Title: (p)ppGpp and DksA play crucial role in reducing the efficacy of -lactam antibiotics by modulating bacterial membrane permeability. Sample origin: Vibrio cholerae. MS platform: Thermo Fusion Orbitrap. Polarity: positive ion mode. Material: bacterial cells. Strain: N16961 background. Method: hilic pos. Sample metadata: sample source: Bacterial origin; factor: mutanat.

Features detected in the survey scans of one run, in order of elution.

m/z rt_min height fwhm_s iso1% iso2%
258.279 2.37 2.1e4 11 - -
544.512 2.37 1.9e4 11 - -
322.714 2.37 1.9e4 14 - -
472.577 2.37 1.9e4 11 - -
340.163 2.37 1.8e4 9 - -
342.239 2.37 1.8e4 21 - -
193.108 2.37 1.8e4 12 - -
188.825 2.37 1.7e4 14 - -
287.780 2.37 1.7e4 18 - -
143.082 2.37 1.7e4 14 - -
116.891 2.37 1.7e4 35 - -
546.509 2.37 1.6e4 7 - -
408.626 2.37 1.6e4 9 - -
414.618 2.37 1.6e4 7 - -
446.239 2.37 1.6e4 162 - -
258.170 2.37 1.5e4 33 - -
452.608 2.37 1.5e4 14 - -
261.037 2.37 1.4e4 11 - -
562.483 2.37 1.4e4 7 - -
542.514 2.37 1.3e4 7 - -
214.253 2.37 1.2e4 7 - -
634.418 2.37 1.2e4 7 - -
380.672 2.37 1.1e4 7 - -
618.444 2.37 1.1e4 9 - -
454.605 2.37 1.1e4 11 - -
513.572 2.37 1.1e4 7 - -
398.644 2.37 1.0e4 26 - -
526.541 2.37 1.0e4 7 - -
170.854 2.37 1.0e4 9 - -
356.352 2.37 9.6e3 23 - -
378.675 2.37 9.4e3 7 - -
437.642 2.37 9.1e3 7 - -
98.919 2.37 8.8e3 12 - -
304.743 2.37 8.6e3 12 - -
558.488 2.37 8.3e3 11 - -
528.538 2.37 8.0e3 7 - -
694.374 2.37 8.0e3 7 - -
484.349 2.37 7.6e3 32 - -
324.711 2.37 7.4e3 7 - -
387.260 2.37 7.1e3 18 - -
266.753 2.37 7.1e3 9 - -
247.227 2.37 6.9e3 33 - -
786.486 2.37 6.8e3 7 - -
721.506 2.37 6.5e3 11 - -
99.081 2.37 6.5e3 53 - -
309.247 2.37 5.8e3 18 - -
204.196 2.37 5.6e3 7 - -
556.275 2.37 5.5e3 11 - -
285.290 2.40 2.1e4 12 - -
195.113 2.40 1.7e4 9 - -
392.652 2.40 1.5e4 11 - -
466.585 2.40 1.3e4 9 - -
361.712 2.40 1.2e4 7 - -
289.777 2.40 1.2e4 14 - -
124.024 2.40 1.1e4 7 - -
138.055 2.40 1.1e4 12 - -
410.900 2.40 9.2e3 7 - -
636.416 2.40 6.9e3 9 - -
295.165 2.40 6.7e3 12 - -
381.217 2.40 6.4e3 21 - -
376.678 2.40 6.1e3 7 - -
283.225 2.40 6.0e3 12 - -
218.175 2.43 3.7e4 21 12 -
475.954 2.43 2.2e4 26 - -
422.024 2.43 1.6e4 25 - -
679.512 2.43 1.5e4 14 - -
165.051 2.43 1.4e4 46 - -
340.685 2.43 1.4e4 35 - -
326.038 2.43 1.3e4 21 - -
408.902 2.43 1.2e4 12 - -
587.861 2.43 1.2e4 12 - -
477.951 2.43 1.1e4 12 - -
585.863 2.43 9.5e3 26 - -
384.163 2.43 9.5e3 25 - -
413.217 2.43 7.7e3 171 - -
226.071 2.43 6.6e3 9 - -
513.928 2.43 6.1e3 26 - -
248.222 2.46 1.6e4 11 - -
289.141 2.46 1.5e4 79 - -
111.055 2.46 1.5e4 25 - -
158.012 2.46 1.0e4 46 - -
734.469 2.46 9.9e3 11 - -
199.108 2.46 8.7e3 26 - -
461.273 2.46 6.7e3 11 - -
611.185 2.46 5.6e3 19 - -
589.858 2.46 5.5e3 23 - -
170.092 2.49 6.0e4 19 - -
318.316 2.49 2.8e4 7 - -
137.031 2.49 2.0e4 19 - -
384.772 2.49 1.1e4 16 - -
418.158 2.49 1.1e4 11 - -
506.828 2.49 9.8e3 23 - -
578.763 2.49 8.2e3 17 - -
717.526 2.49 8.0e3 35 - -
689.168 2.49 8.0e3 21 - -
314.217 2.49 6.6e3 25 - -
548.659 2.49 6.5e3 16 - -
409.221 2.49 6.4e3 12 - -
564.786 2.49 6.3e3 10 - -
429.319 2.49 6.1e3 11 - -
